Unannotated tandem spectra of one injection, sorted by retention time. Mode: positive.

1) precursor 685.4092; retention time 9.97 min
mass_to_charge = { 360.324, 392.398, 486.763, 518.240, 519.262, 520.262, 520.343, 601.257, 683.419, 683.493 };
RelativeIntensity = { 73, 68, 69, 73, 999, 218, 116, 72, 109, 75 };

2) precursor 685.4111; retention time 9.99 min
mass_to_charge = { 186.999, 384.267, 385.207, 519.259, 519.336, 520.263, 521.279, 603.447, 605.427, 683.432 };
RelativeIntensity = { 90, 111, 105, 999, 122, 339, 109, 135, 111, 162 };

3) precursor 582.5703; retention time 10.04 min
mass_to_charge = { 258.968, 281.293, 282.281, 283.283, 284.292, 299.308, 461.359, 537.531, 538.539, 554.368 };
RelativeIntensity = { 120, 345, 999, 162, 214, 541, 115, 259, 176, 110 };

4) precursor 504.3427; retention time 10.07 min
mass_to_charge = { 98.870, 235.052, 291.117, 292.119, 347.178, 348.179, 403.245, 404.246, 459.297, 501.380 };
RelativeIntensity = { 80, 113, 413, 146, 999, 218, 384, 80, 184, 72 };

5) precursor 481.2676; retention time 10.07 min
mass_to_charge = { 129.990, 177.098, 213.062, 217.040, 254.145, 282.280, 309.135, 372.186, 400.193, 440.241 };
RelativeIntensity = { 999, 730, 602, 551, 576, 691, 551, 614, 781, 589 };

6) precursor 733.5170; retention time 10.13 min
mass_to_charge = { 148.946, 241.061, 369.884, 395.276, 457.804, 519.249, 569.384, 574.017, 601.159, 649.441 };
RelativeIntensity = { 762, 864, 830, 762, 948, 830, 762, 762, 796, 999 };

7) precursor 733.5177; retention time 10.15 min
mass_to_charge = { 113.853, 145.033, 205.032, 249.105, 356.942, 469.833, 552.047, 567.701, 642.428, 663.173 };
RelativeIntensity = { 999, 821, 803, 803, 839, 892, 839, 803, 910, 981 };

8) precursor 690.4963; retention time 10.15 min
mass_to_charge = { 133.078, 184.892, 366.807, 605.412, 669.204, 685.230, 686.814, 687.441, 687.493, 688.447 };
RelativeIntensity = { 326, 315, 310, 283, 283, 283, 278, 999, 459, 422 };

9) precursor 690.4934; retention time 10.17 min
mass_to_charge = { 189.057, 427.113, 582.398, 605.416, 647.355, 669.460, 686.430, 687.440, 687.570, 688.423 };
RelativeIntensity = { 366, 360, 295, 449, 284, 307, 691, 999, 307, 798 };

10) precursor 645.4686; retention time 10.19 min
mass_to_charge = { 151.961, 184.894, 187.014, 217.858, 282.812, 381.104, 442.823, 485.382, 568.407, 642.444 };
RelativeIntensity = { 739, 999, 657, 657, 671, 712, 712, 821, 726, 780 };

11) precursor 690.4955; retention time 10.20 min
mass_to_charge = { 184.964, 229.898, 319.123, 511.921, 531.249, 605.404, 607.057, 686.410, 687.435, 688.428 };
RelativeIntensity = { 173, 186, 193, 150, 150, 240, 156, 273, 999, 220 };

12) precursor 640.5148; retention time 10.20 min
mass_to_charge = { 195.095, 222.909, 265.158, 310.317, 329.349, 478.136, 555.233, 559.514, 575.599, 582.532 };
RelativeIntensity = { 406, 423, 466, 999, 398, 390, 415, 406, 457, 491 };

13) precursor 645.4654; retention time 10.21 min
mass_to_charge = { 284.815, 291.883, 293.070, 413.331, 461.128, 479.015, 497.280, 519.247, 579.414, 643.477 };
RelativeIntensity = { 651, 724, 666, 767, 767, 666, 782, 753, 811, 999 };

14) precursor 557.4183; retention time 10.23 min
mass_to_charge = { 104.989, 162.913, 203.064, 247.998, 266.887, 270.244, 305.186, 435.834, 519.266, 554.611 };
RelativeIntensity = { 361, 361, 368, 368, 368, 404, 390, 368, 999, 368 };

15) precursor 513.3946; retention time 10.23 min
mass_to_charge = { 104.985, 184.887, 186.994, 259.125, 288.307, 375.238, 380.771, 387.220, 453.491, 474.570 };
RelativeIntensity = { 398, 999, 770, 389, 486, 398, 442, 504, 398, 389 };

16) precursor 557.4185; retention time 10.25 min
mass_to_charge = { 186.993, 200.870, 210.899, 236.978, 253.050, 344.873, 451.367, 453.847, 454.889, 555.413 };
RelativeIntensity = { 680, 746, 599, 613, 693, 613, 666, 693, 626, 999 };

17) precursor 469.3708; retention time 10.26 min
mass_to_charge = { 104.987, 106.971, 171.132, 184.886, 196.216, 258.993, 409.330, 427.298, 429.908, 467.374 };
RelativeIntensity = { 405, 432, 423, 999, 459, 450, 468, 441, 441, 486 };

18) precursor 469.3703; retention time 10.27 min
mass_to_charge = { 104.996, 129.993, 184.884, 284.818, 318.185, 373.168, 385.172, 386.296, 428.302, 467.387 };
RelativeIntensity = { 260, 333, 282, 265, 288, 288, 999, 299, 271, 276 };

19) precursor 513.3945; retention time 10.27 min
mass_to_charge = { 156.075, 184.889, 187.017, 193.045, 282.053, 324.857, 430.300, 469.173, 509.957, 510.338 };
RelativeIntensity = { 746, 971, 703, 999, 760, 773, 886, 732, 844, 703 };

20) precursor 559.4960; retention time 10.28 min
mass_to_charge = { 104.987, 129.990, 247.891, 308.988, 315.209, 421.244, 473.352, 520.269, 556.218, 557.433 };
RelativeIntensity = { 94, 123, 117, 117, 117, 104, 96, 141, 121, 999 };

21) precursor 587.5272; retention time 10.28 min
mass_to_charge = { 259.176, 283.285, 284.282, 288.874, 300.300, 318.924, 346.770, 371.181, 494.984, 585.549 };
RelativeIntensity = { 862, 971, 698, 848, 671, 725, 616, 643, 602, 999 };

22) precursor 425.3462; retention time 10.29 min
mass_to_charge = { 104.991, 109.060, 151.978, 176.002, 213.001, 243.025, 255.151, 275.051, 385.175, 389.414 };
RelativeIntensity = { 608, 621, 662, 608, 689, 743, 635, 635, 999, 702 };

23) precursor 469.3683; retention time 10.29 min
mass_to_charge = { 151.978, 175.040, 184.113, 184.890, 288.148, 361.245, 385.172, 389.316, 419.504, 439.682 };
RelativeIntensity = { 676, 753, 753, 999, 876, 768, 753, 722, 799, 738 };

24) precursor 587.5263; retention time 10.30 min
mass_to_charge = { 184.891, 192.993, 238.947, 315.111, 467.448, 476.273, 515.238, 519.255, 584.416, 585.487 };
RelativeIntensity = { 541, 529, 552, 541, 576, 529, 541, 541, 576, 999 };

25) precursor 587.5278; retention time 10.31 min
mass_to_charge = { 108.080, 109.089, 184.906, 283.282, 399.239, 447.316, 500.330, 519.272, 585.410, 585.616 };
RelativeIntensity = { 784, 937, 829, 799, 799, 829, 860, 953, 768, 999 };

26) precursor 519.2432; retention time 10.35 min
mass_to_charge = { 129.999, 156.023, 259.048, 270.338, 305.207, 307.106, 381.990, 501.362, 517.296, 517.370 };
RelativeIntensity = { 242, 247, 258, 247, 268, 231, 242, 284, 247, 999 };

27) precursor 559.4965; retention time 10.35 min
mass_to_charge = { 204.989, 238.124, 282.936, 324.929, 388.920, 397.397, 456.770, 473.339, 479.324, 557.434 };
RelativeIntensity = { 114, 122, 122, 119, 119, 128, 122, 114, 111, 999 };

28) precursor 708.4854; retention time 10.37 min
mass_to_charge = { 439.202, 495.265, 496.269, 551.327, 552.331, 607.390, 608.395, 609.390, 663.451, 664.453 };
RelativeIntensity = { 242, 953, 328, 999, 317, 800, 357, 119, 614, 371 };

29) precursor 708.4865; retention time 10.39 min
mass_to_charge = { 439.202, 495.264, 496.266, 497.270, 551.327, 552.331, 607.386, 608.393, 663.450, 664.451 };
RelativeIntensity = { 257, 925, 349, 110, 999, 354, 725, 265, 664, 361 };

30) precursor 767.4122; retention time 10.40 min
mass_to_charge = { 102.127, 104.110, 133.087, 508.866, 532.675, 624.386, 685.431, 685.771, 686.432, 687.437 };
RelativeIntensity = { 109, 60, 64, 76, 58, 55, 999, 55, 358, 101 };

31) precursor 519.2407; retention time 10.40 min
mass_to_charge = { 184.978, 187.001, 225.046, 227.928, 307.117, 331.869, 379.003, 439.018, 517.306, 517.362 };
RelativeIntensity = { 300, 320, 294, 300, 287, 287, 320, 372, 326, 999 };

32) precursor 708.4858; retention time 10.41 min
mass_to_charge = { 439.204, 495.264, 496.267, 551.327, 552.328, 607.391, 608.396, 609.396, 663.451, 664.452 };
RelativeIntensity = { 187, 873, 370, 999, 445, 853, 368, 76, 634, 327 };

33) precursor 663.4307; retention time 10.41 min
mass_to_charge = { 383.143, 439.198, 440.205, 495.267, 496.266, 551.325, 552.335, 607.396, 608.397, 661.474 };
RelativeIntensity = { 151, 346, 136, 999, 242, 441, 244, 178, 151, 165 };

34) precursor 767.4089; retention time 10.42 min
mass_to_charge = { 102.126, 108.089, 520.247, 551.641, 602.534, 685.437, 685.558, 686.434, 687.441, 688.446 };
RelativeIntensity = { 34, 32, 37, 32, 32, 999, 33, 279, 107, 35 };

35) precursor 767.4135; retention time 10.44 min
mass_to_charge = { 108.082, 390.934, 437.208, 684.310, 685.435, 686.055, 686.439, 687.435, 701.115, 728.994 };
RelativeIntensity = { 46, 41, 34, 48, 999, 40, 642, 141, 35, 44 };

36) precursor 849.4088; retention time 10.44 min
mass_to_charge = { 104.995, 187.000, 269.009, 685.301, 685.434, 686.443, 687.440, 688.444, 703.455, 847.612 };
RelativeIntensity = { 68, 97, 51, 57, 999, 333, 131, 58, 54, 63 };

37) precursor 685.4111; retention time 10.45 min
mass_to_charge = { 519.259, 553.348 };
RelativeIntensity = { 999, 943 };

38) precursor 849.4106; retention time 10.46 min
mass_to_charge = { 186.999, 673.962, 685.434, 685.586, 686.439, 686.548, 687.453, 688.473, 689.472, 777.321 };
RelativeIntensity = { 90, 40, 999, 40, 493, 62, 252, 43, 40, 50 };

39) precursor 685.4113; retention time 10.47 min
mass_to_charge = { 497.269, 569.498, 665.459 };
RelativeIntensity = { 911, 999, 933 };

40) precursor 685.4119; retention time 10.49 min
mass_to_charge = { 519.262 };
RelativeIntensity = { 999 };

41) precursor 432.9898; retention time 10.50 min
mass_to_charge = { 51.052, 104.992, 140.959, 184.889, 185.888, 186.998, 266.888, 266.993, 269.003, 307.905 };
RelativeIntensity = { 85, 988, 76, 119, 124, 999, 110, 104, 193, 80 };

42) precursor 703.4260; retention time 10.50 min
mass_to_charge = { 164.926, 293.994, 439.211, 495.269, 551.329, 552.318, 607.395, 608.418, 663.459, 664.455 };
RelativeIntensity = { 57, 114, 291, 999, 721, 85, 816, 60, 766, 73 };

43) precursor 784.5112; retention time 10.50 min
mass_to_charge = { 119.061, 122.096, 123.101, 211.994, 227.208, 294.002, 444.901, 455.905, 554.377, 617.455 };
RelativeIntensity = { 89, 999, 169, 73, 76, 249, 80, 75, 80, 84 };

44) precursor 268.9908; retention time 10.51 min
mass_to_charge = { 104.992, 105.995, 106.995, 184.888, 184.983, 186.999, 188.003, 211.124, 259.121, 266.182 };
RelativeIntensity = { 999, 65, 72, 66, 134, 168, 114, 63, 63, 65 };

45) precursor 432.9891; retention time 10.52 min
mass_to_charge = { 104.992, 105.995, 129.987, 168.090, 184.889, 186.998, 188.004, 257.163, 269.002, 351.012 };
RelativeIntensity = { 999, 51, 51, 48, 95, 899, 82, 50, 523, 52 };

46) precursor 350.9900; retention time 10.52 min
mass_to_charge = { 52.973, 104.992, 105.999, 130.941, 184.890, 185.888, 186.890, 186.999, 187.997, 269.003 };
RelativeIntensity = { 37, 999, 63, 36, 134, 72, 41, 642, 58, 182 };

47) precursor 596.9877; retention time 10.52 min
mass_to_charge = { 104.993, 184.891, 186.998, 266.895, 269.002, 270.005, 348.907, 433.005, 519.253, 595.374 };
RelativeIntensity = { 292, 189, 999, 83, 932, 94, 102, 156, 77, 94 };

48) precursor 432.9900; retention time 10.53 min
mass_to_charge = { 104.993, 105.994, 106.997, 184.892, 184.982, 185.895, 186.998, 188.004, 266.894, 269.003 };
RelativeIntensity = { 599, 39, 57, 99, 45, 63, 999, 62, 40, 269 };

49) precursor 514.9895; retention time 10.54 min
mass_to_charge = { 104.992, 105.995, 128.955, 184.892, 186.998, 188.003, 266.898, 269.002, 270.011, 513.421 };
RelativeIntensity = { 391, 40, 26, 71, 999, 51, 26, 532, 75, 27 };

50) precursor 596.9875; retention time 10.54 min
mass_to_charge = { 104.993, 184.890, 185.892, 186.998, 188.000, 266.898, 267.890, 269.002, 270.010, 348.907 };
RelativeIntensity = { 292, 111, 54, 999, 102, 94, 49, 926, 95, 55 };

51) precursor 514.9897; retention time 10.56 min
mass_to_charge = { 104.993, 184.893, 186.998, 188.002, 189.006, 266.901, 269.004, 270.006, 271.003 };
RelativeIntensity = { 379, 64, 999, 62, 21, 47, 529, 75, 40 };

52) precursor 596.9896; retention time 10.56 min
mass_to_charge = { 104.993, 186.999, 188.003, 189.002, 266.896, 266.988, 269.003, 270.006, 348.901, 433.008 };
RelativeIntensity = { 326, 930, 33, 31, 66, 36, 999, 124, 51, 33 };

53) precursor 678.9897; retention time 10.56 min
mass_to_charge = { 104.991, 186.998, 266.897, 269.004, 270.009, 348.900, 351.008, 433.009, 434.016, 663.463 };
RelativeIntensity = { 104, 472, 61, 999, 78, 42, 79, 115, 48, 46 };

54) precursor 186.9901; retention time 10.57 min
mass_to_charge = { 104.992, 105.993, 130.079, 143.073, 158.081, 160.110, 171.102, 172.095, 173.111, 174.117 };
RelativeIntensity = { 999, 72, 72, 95, 72, 105, 127, 78, 133, 154 };

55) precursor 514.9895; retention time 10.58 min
mass_to_charge = { 104.992, 184.891, 186.998, 188.000, 266.899, 269.003, 270.004 };
RelativeIntensity = { 479, 25, 999, 70, 29, 463, 42 };

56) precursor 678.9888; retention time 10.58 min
mass_to_charge = { 104.993, 186.999, 188.002, 266.895, 269.003, 270.007, 348.900, 351.004, 430.898, 433.011 };
RelativeIntensity = { 88, 393, 28, 46, 999, 82, 52, 52, 27, 124 };

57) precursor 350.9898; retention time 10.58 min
mass_to_charge = { 104.993, 105.996, 184.895, 186.999, 188.000, 269.003, 270.005 };
RelativeIntensity = { 999, 29, 44, 946, 53, 250, 30 };

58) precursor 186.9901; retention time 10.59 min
mass_to_charge = { 85.919, 104.993, 105.998, 119.061, 154.061, 156.086, 161.123, 170.095, 171.109, 173.112 };
RelativeIntensity = { 90, 999, 66, 79, 80, 79, 55, 57, 217, 90 };

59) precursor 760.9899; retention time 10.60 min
mass_to_charge = { 104.992, 186.998, 266.892, 269.003, 270.005, 348.899, 351.007, 433.010, 434.010, 515.016 };
RelativeIntensity = { 62, 442, 29, 999, 71, 28, 58, 174, 44, 86 };

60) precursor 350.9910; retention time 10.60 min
mass_to_charge = { 104.993, 105.995, 184.895, 186.998, 188.001, 189.004, 269.003 };
RelativeIntensity = { 999, 24, 31, 863, 35, 22, 204 };

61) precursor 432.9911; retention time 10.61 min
mass_to_charge = { 104.993, 105.995, 184.891, 186.998, 188.000, 269.001, 270.006 };
RelativeIntensity = { 899, 35, 21, 999, 43, 232, 29 };

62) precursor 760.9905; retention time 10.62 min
mass_to_charge = { 104.992, 186.998, 269.002, 270.005, 348.896, 351.004, 430.908, 433.008, 434.012, 515.012 };
RelativeIntensity = { 72, 452, 999, 70, 29, 88, 22, 197, 44, 54 };

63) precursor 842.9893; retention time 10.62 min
mass_to_charge = { 104.992, 186.997, 269.002, 270.007, 351.005, 430.903, 433.008, 434.010, 515.012, 516.021 };
RelativeIntensity = { 38, 257, 999, 106, 152, 32, 318, 56, 145, 39 };

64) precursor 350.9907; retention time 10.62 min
mass_to_charge = { 104.992, 105.996, 184.891, 186.998, 187.999, 269.002 };
RelativeIntensity = { 999, 31, 30, 635, 24, 134 };

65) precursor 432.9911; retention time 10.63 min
mass_to_charge = { 104.993, 105.995, 186.997, 188.001, 269.000 };
RelativeIntensity = { 808, 33, 999, 41, 213 };

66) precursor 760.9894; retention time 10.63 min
mass_to_charge = { 104.991, 186.996, 188.001, 269.001, 270.003, 351.004, 433.008, 515.008 };
RelativeIntensity = { 69, 380, 22, 999, 86, 106, 140, 60 };

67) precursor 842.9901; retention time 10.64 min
mass_to_charge = { 104.994, 186.997, 269.001, 270.002, 271.005, 351.004, 433.007, 434.011, 435.007, 515.013 };
RelativeIntensity = { 40, 251, 999, 80, 25, 122, 329, 38, 27, 138 };

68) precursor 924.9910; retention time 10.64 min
mass_to_charge = { 104.991, 186.996, 269.001, 270.005, 351.005, 352.011, 433.007, 515.009, 516.018, 597.010 };
RelativeIntensity = { 34, 153, 999, 55, 176, 43, 424, 270, 67, 57 };

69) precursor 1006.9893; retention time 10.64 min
mass_to_charge = { 186.997, 269.001, 270.003, 351.005, 433.006, 434.010, 515.010, 516.012, 597.014, 679.012 };
RelativeIntensity = { 170, 999, 119, 236, 800, 135, 820, 150, 186, 125 };

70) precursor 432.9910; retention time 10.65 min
mass_to_charge = { 104.992, 105.996, 186.997, 188.001, 268.999 };
RelativeIntensity = { 885, 24, 999, 55, 288 };

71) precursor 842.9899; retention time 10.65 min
mass_to_charge = { 104.990, 186.995, 269.000, 270.005, 351.005, 433.005, 434.010, 515.012, 516.008 };
RelativeIntensity = { 66, 299, 999, 68, 103, 337, 51, 181, 27 };

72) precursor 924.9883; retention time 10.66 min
mass_to_charge = { 104.992, 186.996, 269.001, 270.003, 351.001, 433.006, 434.010, 515.007, 516.010, 597.011 };
RelativeIntensity = { 59, 203, 999, 109, 179, 619, 47, 334, 40, 102 };

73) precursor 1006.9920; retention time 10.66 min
mass_to_charge = { 186.996, 269.000, 270.001, 351.004, 433.005, 434.010, 515.008, 516.002, 597.014, 679.010 };
RelativeIntensity = { 178, 999, 153, 221, 754, 89, 703, 67, 153, 139 };

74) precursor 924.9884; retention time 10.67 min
mass_to_charge = { 104.990, 186.995, 269.001, 270.005, 351.002, 433.006, 434.007, 512.896, 515.008, 516.011 };
RelativeIntensity = { 48, 227, 999, 109, 132, 396, 48, 52, 205, 56 };

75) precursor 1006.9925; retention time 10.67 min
mass_to_charge = { 186.996, 268.999, 351.002, 433.006, 434.004, 515.007, 516.007, 597.007, 679.005, 761.014 };
RelativeIntensity = { 77, 999, 138, 576, 122, 435, 107, 128, 137, 77 };

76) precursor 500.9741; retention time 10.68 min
mass_to_charge = { 104.992, 172.978, 173.031, 184.889, 186.997, 187.029, 254.981, 255.988, 269.000, 327.950 };
RelativeIntensity = { 689, 181, 187, 105, 999, 114, 245, 103, 422, 114 };

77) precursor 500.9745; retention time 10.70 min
mass_to_charge = { 104.992, 172.979, 173.021, 184.887, 186.995, 187.996, 254.983, 259.019, 268.999, 270.003 };
RelativeIntensity = { 329, 309, 180, 165, 999, 143, 222, 103, 402, 137 };

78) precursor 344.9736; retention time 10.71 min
mass_to_charge = { 69.928, 102.966, 104.991, 105.995, 136.057, 186.999, 220.121, 243.934, 262.986, 342.334 };
RelativeIntensity = { 131, 136, 999, 155, 144, 150, 142, 144, 674, 134 };

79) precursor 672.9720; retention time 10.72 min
mass_to_charge = { 104.992, 186.994, 262.983, 263.987, 264.961, 268.997, 342.965, 344.987, 420.969, 426.985 };
RelativeIntensity = { 137, 58, 999, 108, 128, 88, 72, 763, 65, 63 };

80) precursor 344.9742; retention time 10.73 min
mass_to_charge = { 49.071, 104.992, 105.997, 180.974, 240.127, 260.003, 260.963, 262.984, 263.980, 278.964 };
RelativeIntensity = { 78, 999, 85, 224, 75, 106, 144, 450, 100, 139 };

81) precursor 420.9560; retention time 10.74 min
mass_to_charge = { 104.879, 104.991, 180.980, 256.963, 274.976, 275.979, 292.990, 338.971, 344.979, 356.978 };
RelativeIntensity = { 147, 508, 415, 999, 834, 175, 491, 505, 182, 198 };

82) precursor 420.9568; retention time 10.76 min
mass_to_charge = { 104.991, 180.981, 256.966, 262.986, 274.976, 275.035, 278.984, 292.986, 338.970, 352.677 };
RelativeIntensity = { 377, 178, 999, 416, 545, 183, 170, 767, 493, 253 };

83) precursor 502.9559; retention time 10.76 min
mass_to_charge = { 104.992, 198.988, 256.964, 262.983, 274.984, 292.985, 338.973, 356.981, 357.972, 420.974 };
RelativeIntensity = { 367, 216, 393, 839, 424, 228, 999, 831, 225, 283 };

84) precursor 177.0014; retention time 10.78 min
mass_to_charge = { 98.973, 116.972, 116.984, 129.065, 132.066, 134.963, 149.061, 152.966, 159.099, 175.124 };
RelativeIntensity = { 999, 341, 224, 184, 456, 280, 145, 166, 148, 242 };

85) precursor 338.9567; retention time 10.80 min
mass_to_charge = { 95.885, 98.975, 220.993, 233.972, 234.094, 234.882, 256.964, 258.907, 274.977, 292.986 };
RelativeIntensity = { 130, 371, 136, 166, 136, 179, 999, 155, 341, 294 };

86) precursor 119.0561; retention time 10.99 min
mass_to_charge = { 46.011, 92.041, 93.048, 96.961, 98.937, 106.060, 113.962, 119.059 };
RelativeIntensity = { 121, 99, 171, 107, 115, 70, 107, 999 };

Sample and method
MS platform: impact
Method: injection 10 uL
Extract: aerosol headspace collection
Material: sea spray aerosol
Title: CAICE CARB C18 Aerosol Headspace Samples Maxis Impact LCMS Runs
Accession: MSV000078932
